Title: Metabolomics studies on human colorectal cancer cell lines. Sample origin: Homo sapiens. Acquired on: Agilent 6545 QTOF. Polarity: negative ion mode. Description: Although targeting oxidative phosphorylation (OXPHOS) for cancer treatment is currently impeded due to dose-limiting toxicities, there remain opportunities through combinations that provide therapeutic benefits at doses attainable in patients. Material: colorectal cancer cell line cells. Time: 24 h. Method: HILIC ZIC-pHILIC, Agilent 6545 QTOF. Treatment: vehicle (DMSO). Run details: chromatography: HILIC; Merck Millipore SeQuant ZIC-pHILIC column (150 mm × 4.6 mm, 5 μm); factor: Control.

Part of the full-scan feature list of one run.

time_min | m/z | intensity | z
28.75 | 430.858 | 1.5e4 | -
28.75 | 198.970 | 1.3e4 | -
28.75 | 621.824 | 1.2e4 | -
28.75 | 804.772 | 1.2e4 | 1
28.75 | 371.867 | 1.2e4 | -
28.76 | 292.890 | 1.2e5 | -
28.76 | 292.911 | 6.3e4 | -
28.76 | 310.902 | 5.4e4 | -
28.76 | 293.890 | 2.6e4 | -
28.76 | 370.889 | 2.1e4 | 1
28.76 | 294.890 | 2.0e4 | -
28.76 | 293.910 | 1.4e4 | -
28.76 | 311.901 | 1.2e4 | -
28.77 | 115.921 | 1.5e4 | -
28.78 | 96.960 | 2.4e4 | -
28.78 | 126.919 | 1.5e4 | -
28.80 | 126.905 | 2.9e4 | -
29.00 | 471.964 | 3.0e4 | -
29.01 | 471.941 | 6.1e4 | -
29.01 | 135.959 | 1.4e4 | -
29.02 | 135.945 | 2.5e4 | -
29.03 | 526.042 | 3.3e4 | 1
29.04 | 435.106 | 2.9e4 | -
29.37 | 471.965 | 2.1e4 | -
29.49 | 435.106 | 3.1e4 | -
29.49 | 353.101 | 2.8e4 | -
29.49 | 498.953 | 2.2e4 | -
29.49 | 164.035 | 1.4e4 | -
29.51 | 352.078 | 2.7e5 | 1
29.51 | 397.061 | 1.2e4 | -
29.55 | 249.995 | 2.4e5 | -
29.56 | 248.975 | 1.3e7 | 1
29.56 | 1169.974 | 4.1e4 | -
29.62 | 417.095 | 1.7e4 | -
30.01 | 544.966 | 1.1e4 | -
30.07 | 435.107 | 2.4e4 | -
30.23 | 417.096 | 1.9e4 | -
30.30 | 188.035 | 2.9e4 | 1
30.30 | 180.989 | 2.5e4 | -
30.30 | 288.975 | 2.5e4 | -
30.30 | 338.973 | 2.4e4 | 1
30.30 | 388.968 | 2.2e4 | -
30.30 | 488.963 | 2.2e4 | -
30.30 | 144.045 | 2.1e4 | -
30.30 | 130.992 | 2.0e4 | -
30.30 | 438.967 | 1.9e4 | -
30.30 | 244.985 | 1.7e4 | -
30.30 | 188.051 | 1.4e4 | -
30.30 | 223.170 | 1.4e4 | 1
30.30 | 181.006 | 1.4e4 | -
30.30 | 238.978 | 1.3e4 | -
30.30 | 588.955 | 1.2e4 | -
30.30 | 288.996 | 1.1e4 | -
30.30 | 194.989 | 1.1e4 | -
30.31 | 230.986 | 6.0e4 | -
30.31 | 280.982 | 5.8e4 | 1
30.31 | 344.978 | 4.7e4 | 1
30.31 | 231.005 | 3.0e4 | -
30.31 | 281.003 | 2.9e4 | -
30.31 | 344.999 | 2.3e4 | -
30.31 | 538.960 | 2.1e4 | 1
30.31 | 294.982 | 1.9e4 | -
30.31 | 194.906 | 1.2e4 | -
30.32 | 394.975 | 3.5e4 | 1
30.32 | 330.980 | 2.6e4 | -
30.32 | 444.973 | 1.9e4 | 1
30.32 | 380.977 | 1.2e4 | -
30.33 | 94.981 | 1.5e5 | -
30.33 | 94.993 | 7.4e4 | -
30.33 | 252.014 | 6.8e4 | 1
30.33 | 435.084 | 6.4e4 | 1
30.33 | 252.034 | 3.6e4 | -
30.33 | 435.107 | 3.6e4 | 1
30.33 | 311.168 | 3.5e4 | 1
30.33 | 336.898 | 3.2e4 | -
30.33 | 325.184 | 3.1e4 | 1
30.33 | 526.044 | 2.7e4 | 1
30.33 | 76.970 | 2.7e4 | -
30.33 | 234.004 | 2.0e4 | 1
30.33 | 339.199 | 1.8e4 | 1
30.33 | 394.997 | 1.7e4 | -
30.33 | 252.998 | 1.7e4 | 1
30.33 | 311.188 | 1.7e4 | 1
30.33 | 440.872 | 1.6e4 | 1
30.33 | 336.920 | 1.6e4 | -
30.33 | 126.919 | 1.6e4 | -
30.33 | 115.921 | 1.5e4 | -
30.33 | 325.205 | 1.5e4 | 1
30.33 | 297.153 | 1.3e4 | 1
30.33 | 434.100 | 1.3e4 | -
30.33 | 76.981 | 1.2e4 | -
30.33 | 172.958 | 1.2e4 | -
30.34 | 417.074 | 4.6e4 | 1
30.34 | 126.905 | 2.9e4 | -
30.34 | 190.014 | 1.5e4 | -
30.34 | 494.970 | 1.2e4 | 1
30.35 | 337.905 | 2.5e4 | -
30.37 | 234.023 | 1.1e4 | -
30.43 | 255.233 | 1.1e4 | -
30.48 | 417.096 | 2.0e4 | -
30.69 | 435.107 | 1.7e4 | -
30.71 | 352.099 | 1.5e4 | -
30.73 | 983.000 | 1.7e5 | -
30.77 | 984.001 | 3.1e4 | -
30.82 | 981.995 | 9.3e5 | -
30.85 | 982.043 | 4.0e5 | -
30.85 | 417.097 | 2.1e4 | -
30.86 | 805.987 | 9.7e4 | -
30.92 | 435.108 | 1.7e4 | -
30.98 | 806.990 | 1.7e4 | 1
31.01 | 827.988 | 1.6e4 | -
31.08 | 248.989 | 3.6e4 | -
31.10 | 248.971 | 6.9e4 | -
32.28 | 981.995 | 6.1e4 | -
32.28 | 249.975 | 2.5e4 | -
32.28 | 417.073 | 1.6e4 | 1
32.28 | 249.994 | 1.3e4 | -
32.28 | 234.003 | 1.2e4 | -
32.28 | 805.985 | 1.1e4 | 1
